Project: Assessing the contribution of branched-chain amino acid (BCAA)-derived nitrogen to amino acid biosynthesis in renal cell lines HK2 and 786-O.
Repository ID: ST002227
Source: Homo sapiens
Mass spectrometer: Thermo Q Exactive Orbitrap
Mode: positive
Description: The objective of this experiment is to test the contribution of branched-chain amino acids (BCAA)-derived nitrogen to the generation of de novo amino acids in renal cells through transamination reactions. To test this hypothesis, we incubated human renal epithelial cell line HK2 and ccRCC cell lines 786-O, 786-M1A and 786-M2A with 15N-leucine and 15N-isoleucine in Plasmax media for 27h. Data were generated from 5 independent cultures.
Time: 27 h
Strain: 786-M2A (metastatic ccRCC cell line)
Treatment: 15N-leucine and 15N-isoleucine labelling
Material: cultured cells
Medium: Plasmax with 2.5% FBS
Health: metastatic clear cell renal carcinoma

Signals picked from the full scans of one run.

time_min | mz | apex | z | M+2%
17.76 | 338.805 | 1.1e5 | - | -
17.79 | 136.075 | 8.6e5 | - | -
17.79 | 218.895 | 7.8e5 | - | -
17.79 | 146.931 | 4.8e5 | - | -
17.79 | 366.821 | 4.4e5 | - | -
17.79 | 344.839 | 2.6e5 | - | -
17.79 | 330.863 | 1.8e5 | - | -
17.79 | 286.873 | 1.0e5 | - | -
17.79 | 368.818 | 1.0e5 | - | -
17.81 | 202.891 | 6.1e5 | - | -
17.81 | 284.866 | 4.8e5 | - | -
17.81 | 244.883 | 4.4e5 | - | -
17.81 | 178.873 | 3.1e5 | - | -
17.81 | 260.857 | 1.8e5 | - | -
17.81 | 390.865 | 1.8e5 | - | -
17.81 | 242.878 | 1.6e5 | - | -
17.81 | 202.885 | 1.5e5 | - | -
17.81 | 406.804 | 1.2e5 | - | -
17.83 | 216.867 | 4.4e5 | - | -
17.83 | 273.166 | 2.9e5 | - | -
17.83 | 112.112 | 2.6e5 | - | -
17.83 | 368.957 | 2.0e5 | - | -
17.83 | 298.812 | 1.6e5 | - | -
17.83 | 340.833 | 1.1e5 | - | -
17.83 | 258.887 | 1.1e5 | - | -
17.85 | 251.054 | 3.6e5 | - | -
17.85 | 219.929 | 1.7e5 | - | -
17.85 | 218.186 | 1.2e5 | - | -
17.85 | 196.937 | 9.4e4 | - | -
17.87 | 136.075 | 9.5e5 | - | -
17.87 | 180.903 | 2.2e5 | - | -
17.87 | 300.840 | 1.3e5 | - | -
17.87 | 177.976 | 8.8e4 | - | -
17.87 | 222.916 | 8.5e4 | - | -
17.87 | 152.923 | 8.5e4 | - | -
17.90 | 243.980 | 7.1e5 | - | -
17.90 | 364.963 | 4.9e5 | 1 | 96
17.90 | 178.902 | 3.3e5 | - | -
17.90 | 234.869 | 1.6e5 | - | -
17.90 | 255.062 | 1.3e5 | - | -
17.90 | 710.074 | 9.0e4 | - | -
17.90 | 278.097 | 8.8e4 | - | -
17.92 | 198.922 | 2.5e5 | - | -
17.92 | 139.050 | 9.7e4 | - | -
17.94 | 252.048 | 4.0e5 | - | -
17.94 | 96.957 | 3.2e5 | - | -
17.94 | 245.978 | 1.2e5 | - | -
17.96 | 332.161 | 1.8e5 | - | -
17.96 | 317.114 | 8.5e4 | - | -
18.00 | 288.006 | 1.2e5 | - | -
18.02 | 232.040 | 6.0e5 | - | -
18.02 | 277.094 | 4.0e5 | - | -
18.02 | 137.070 | 1.9e5 | - | -
18.02 | 132.076 | 1.4e5 | - | -
18.02 | 326.208 | 1.1e5 | - | -
18.02 | 184.073 | 1.0e5 | - | -
18.02 | 201.109 | 9.2e4 | - | -
18.04 | 151.032 | 1.5e5 | - | -
18.07 | 438.377 | 8.3e4 | - | -
18.07 | 618.819 | 8.3e4 | - | -
18.09 | 179.010 | 8.7e4 | - | -
18.13 | 137.983 | 5.9e5 | - | -
18.13 | 89.107 | 4.9e5 | - | -
18.15 | 122.006 | 9.4e4 | - | -
18.17 | 272.032 | 1.6e5 | - | -
18.21 | 388.226 | 1.1e5 | - | -
18.23 | 706.934 | 1.1e5 | - | -
18.23 | 158.173 | 8.5e4 | - | -
18.28 | 104.107 | 9.5e4 | - | -
18.32 | 105.953 | 1.2e5 | - | -
18.32 | 212.105 | 1.1e5 | - | -
18.34 | 707.220 | 1.1e5 | - | -
18.42 | 235.912 | 2.8e5 | - | -
18.49 | 136.075 | 1.0e6 | - | -
18.49 | 98.984 | 9.7e5 | - | -
18.49 | 160.180 | 2.6e5 | - | -
18.51 | 304.265 | 8.7e4 | - | -
18.55 | 88.075 | 9.9e5 | - | -
18.55 | 546.792 | 8.7e4 | - | -
18.55 | 388.253 | 8.3e4 | - | -
18.64 | 158.165 | 3.1e5 | - | -
18.66 | 618.694 | 9.6e4 | - | -
18.76 | 414.849 | 1.0e5 | - | -
18.83 | 199.179 | 9.2e4 | - | -
18.83 | 201.159 | 8.7e4 | - | -
18.85 | 187.999 | 8.7e4 | - | -
18.89 | 173.080 | 1.0e5 | - | -
18.89 | 618.819 | 9.6e4 | - | -
18.89 | 304.263 | 9.3e4 | - | -
18.89 | 327.027 | 8.4e4 | - | -
18.91 | 618.569 | 9.7e4 | - | -
18.98 | 98.984 | 8.9e5 | - | -
19.00 | 212.126 | 1.2e5 | - | -
19.00 | 162.076 | 8.5e4 | - | -
19.02 | 212.103 | 1.6e5 | - | -
19.04 | 709.788 | 8.7e4 | - | -
19.07 | 199.179 | 1.0e5 | - | -
19.09 | 710.644 | 1.1e5 | - | -
19.11 | 166.064 | 1.2e5 | - | -
19.11 | 618.944 | 1.1e5 | - | -
19.13 | 98.984 | 8.6e5 | - | -
19.15 | 212.084 | 1.7e5 | - | -
19.15 | 289.256 | 9.5e4 | - | -
19.15 | 150.112 | 8.2e4 | - | -
19.19 | 157.028 | 2.7e5 | - | -
19.19 | 710.929 | 1.1e5 | - | -
19.19 | 710.219 | 8.8e4 | - | -
19.22 | 164.066 | 6.1e5 | - | -
19.26 | 709.932 | 1.1e5 | - | -
19.26 | 304.264 | 9.7e4 | - | -
19.26 | 199.179 | 9.0e4 | - | -
19.34 | 212.062 | 1.0e5 | - | -
19.36 | 271.143 | 1.3e5 | - | -
19.36 | 164.091 | 8.8e4 | - | -
19.39 | 212.105 | 1.8e5 | - | -
19.39 | 329.024 | 9.6e4 | - | -
19.39 | 710.360 | 8.4e4 | - | -
19.41 | 98.984 | 8.9e5 | - | -
19.41 | 710.075 | 1.1e5 | - | -
19.43 | 88.075 | 1.0e6 | - | -
19.43 | 133.086 | 9.1e4 | - | -
19.45 | 199.178 | 8.7e4 | - | -
19.47 | 98.984 | 8.3e5 | - | -
19.52 | 618.819 | 1.0e5 | - | -
19.52 | 212.080 | 9.4e4 | - | -
19.52 | 114.055 | 8.7e4 | - | -
19.67 | 139.050 | 1.5e5 | - | -
19.67 | 137.058 | 1.4e5 | - | -
19.69 | 202.068 | 1.2e5 | - | -
19.71 | 212.062 | 9.4e4 | - | -
19.73 | 141.050 | 2.0e5 | - | -
19.75 | 618.943 | 9.4e4 | - | -
19.77 | 289.227 | 1.2e5 | - | -
19.80 | 127.075 | 8.3e4 | - | -
19.82 | 252.159 | 9.1e4 | - | -
19.84 | 223.050 | 1.4e5 | - | -
19.86 | 332.278 | 2.9e5 | - | -
19.86 | 710.787 | 1.3e5 | - | -
19.88 | 143.106 | 1.4e5 | - | -
19.88 | 127.111 | 1.4e5 | - | -
19.93 | 132.076 | 2.9e5 | - | -
19.99 | 212.064 | 1.0e5 | - | -
20.01 | 98.984 | 9.0e5 | - | -
20.01 | 100.039 | 1.2e5 | - | -
20.01 | 167.012 | 8.7e4 | - | -
20.03 | 136.075 | 1.1e6 | - | -
20.03 | 123.040 | 7.0e5 | - | -
20.03 | 304.229 | 1.1e5 | - | -
20.03 | 212.109 | 8.4e4 | - | -
20.06 | 710.075 | 1.1e5 | - | -
20.06 | 199.179 | 1.0e5 | - | -
20.06 | 166.049 | 8.3e4 | - | -
20.08 | 156.076 | 9.5e4 | - | -
20.10 | 304.263 | 1.1e5 | - | -
20.14 | 244.154 | 1.0e5 | - | -
20.14 | 188.091 | 1.0e5 | - | -
20.18 | 150.026 | 1.1e5 | - | -
20.21 | 143.039 | 8.4e5 | - | -
20.21 | 181.028 | 1.4e5 | - | -
20.21 | 171.959 | 9.3e4 | - | -
20.23 | 199.179 | 9.3e4 | - | -
20.27 | 98.984 | 8.4e5 | - | -
20.27 | 256.058 | 1.3e5 | - | -
20.30 | 212.985 | 1.1e5 | - | -
20.30 | 124.041 | 9.3e4 | - | -
20.32 | 236.896 | 1.3e5 | - | -
20.36 | 206.102 | 8.7e4 | - | -
20.40 | 197.016 | 1.1e5 | - | -
20.45 | 212.062 | 1.1e5 | - | -
20.47 | 199.179 | 1.1e5 | - | -
20.47 | 618.568 | 8.8e4 | - | -
20.47 | 169.085 | 8.8e4 | - | -
20.51 | 215.163 | 1.7e5 | - | -
20.53 | 140.021 | 1.5e5 | - | -
20.62 | 116.002 | 1.8e5 | - | -
20.62 | 212.081 | 8.3e4 | - | -
20.66 | 120.023 | 1.7e5 | - | -
20.66 | 463.145 | 9.8e4 | - | -
20.68 | 182.023 | 7.5e5 | - | -
20.68 | 119.039 | 3.2e5 | - | -
20.68 | 140.997 | 2.6e5 | - | -
20.68 | 111.080 | 9.8e4 | - | -
20.68 | 102.013 | 8.6e4 | - | -
20.71 | 132.076 | 4.5e5 | - | -
20.71 | 137.071 | 2.9e5 | - | -
20.71 | 376.059 | 1.2e5 | - | -
20.73 | 166.046 | 1.4e5 | - | -
20.73 | 212.080 | 1.0e5 | - | -
20.73 | 227.127 | 9.5e4 | - | -
20.75 | 143.039 | 9.5e5 | - | -
20.75 | 145.018 | 8.8e4 | - | -
20.79 | 235.080 | 4.1e5 | - | -
20.79 | 374.062 | 2.7e5 | - | -
20.81 | 98.984 | 8.8e5 | - | -
20.81 | 216.066 | 8.0e5 | - | -
20.81 | 372.065 | 3.0e5 | - | -
20.81 | 193.094 | 2.2e5 | - | -
20.83 | 275.103 | 1.5e5 | - | -
20.83 | 125.038 | 1.2e5 | - | -
20.88 | 124.096 | 1.5e5 | - | -
